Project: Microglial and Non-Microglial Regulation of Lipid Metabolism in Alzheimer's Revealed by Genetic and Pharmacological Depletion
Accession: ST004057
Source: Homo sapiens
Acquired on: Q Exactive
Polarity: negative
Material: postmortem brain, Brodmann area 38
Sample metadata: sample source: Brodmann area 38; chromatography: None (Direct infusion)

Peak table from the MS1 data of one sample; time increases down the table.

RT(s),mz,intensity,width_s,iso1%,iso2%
59,604.859,5.4e4,7,-,-
59,723.450,4.7e4,3,-,-
59,915.489,5.8e4,5,-,-
60,759.934,7.7e4,4,-,-
60,843.531,8.4e4,9,-,-
60,823.575,7.5e4,4,-,-
60,737.437,6.0e4,5,-,-
60,873.539,4.5e4,4,-,-
61,618.875,9.8e4,14,-,-
61,826.509,9.1e4,18,-,-
61,809.663,8.2e4,6,-,-
61,768.541,8.1e4,5,-,-
61,909.634,7.8e4,4,-,-
61,897.578,7.5e4,7,-,-
61,688.386,6.8e4,5,-,-
61,616.358,6.4e4,4,-,-
61,840.601,6.2e4,7,-,-
61,588.501,5.5e4,5,-,-
61,876.662,5.4e4,5,-,-
62,729.557,9.3e4,6,-,-
62,774.493,9.2e4,6,-,-
62,673.388,8.5e4,5,-,-
62,709.456,7.6e4,6,-,-
62,629.541,7.5e4,4,-,-
62,582.373,5.7e4,4,-,-
62,651.401,7.0e4,3,-,-
63,630.372,9.8e4,13,-,-
63,607.467,8.7e4,5,-,-
63,828.454,7.4e4,7,-,-
63,859.654,7.1e4,4,-,-
63,723.257,6.5e4,6,-,-
63,799.526,5.9e4,3,-,-
63,788.776,5.4e4,5,-,-
63,691.522,9.4e4,3,-,-
63,794.525,9.3e4,5,-,-
63,608.280,8.5e4,11,-,-
63,579.273,8.2e4,9,-,-
63,834.784,6.8e4,7,-,-
63,583.452,6.5e4,3,-,-
63,893.635,4.1e4,9,-,-
64,930.662,8.8e4,5,-,-
64,775.929,8.1e4,5,-,-
64,629.485,8.0e4,6,-,-
64,899.557,7.9e4,4,-,-
64,700.980,7.6e4,5,-,-
64,943.532,6.8e4,5,-,-
64,766.564,6.2e4,6,-,-
65,854.490,7.3e4,9,-,-
66,683.495,9.1e4,9,-,-
66,745.551,8.7e4,7,-,-
67,792.523,6.5e4,12,-,-
68,848.630,8.4e4,3,-,-
68,768.540,5.7e4,4,-,-
69,582.450,1.0e5,7,-,-
69,769.528,9.7e4,3,-,-
69,688.386,9.4e4,4,-,-
69,820.557,8.2e4,7,-,-
69,851.519,6.2e4,4,-,-
69,794.499,5.7e4,3,-,-
69,921.841,8.7e4,5,-,-
69,938.825,8.5e4,6,-,-
71,593.231,1.0e5,23,-,-
71,867.506,9.6e4,12,-,-
71,756.375,9.3e4,18,-,-
71,586.309,8.5e4,6,-,-
72,842.498,9.2e4,6,-,-
72,770.563,8.2e4,8,-,-
72,629.486,9.7e4,8,-,-
72,759.973,9.5e4,4,-,-
73,876.423,9.9e4,7,-,-
73,566.948,9.3e4,20,-,-
73,720.853,7.7e4,7,-,-
73,591.223,7.5e4,14,-,-
74,734.935,8.1e4,6,-,-
74,604.358,9.9e4,9,-,-
74,848.630,8.1e4,3,-,-
74,628.906,7.5e4,5,-,-
75,750.930,9.9e4,9,-,-
75,724.939,7.8e4,8,-,-
76,731.499,9.6e4,7,-,-
76,721.331,9.4e4,4,-,-
76,876.927,6.8e4,5,-,-
77,890.924,8.1e4,4,-,-
77,595.910,8.0e4,5,-,-
79,678.902,9.9e4,7,-,-
79,860.934,7.7e4,15,-,-
80,843.509,8.5e4,7,-,-
80,686.852,9.8e4,6,-,-
80,756.375,9.2e4,5,-,-
81,665.434,9.2e4,6,-,-
81,809.663,9.2e4,5,-,-
82,905.510,7.0e4,5,-,-
82,745.514,6.3e4,5,-,-
82,563.499,9.1e4,7,-,-
82,829.572,8.0e4,5,-,-
83,766.509,7.2e4,4,-,-
83,600.941,6.3e4,4,-,-
83,762.514,9.8e4,4,-,-
83,782.490,9.4e4,4,-,-
83,731.499,7.6e4,3,-,-
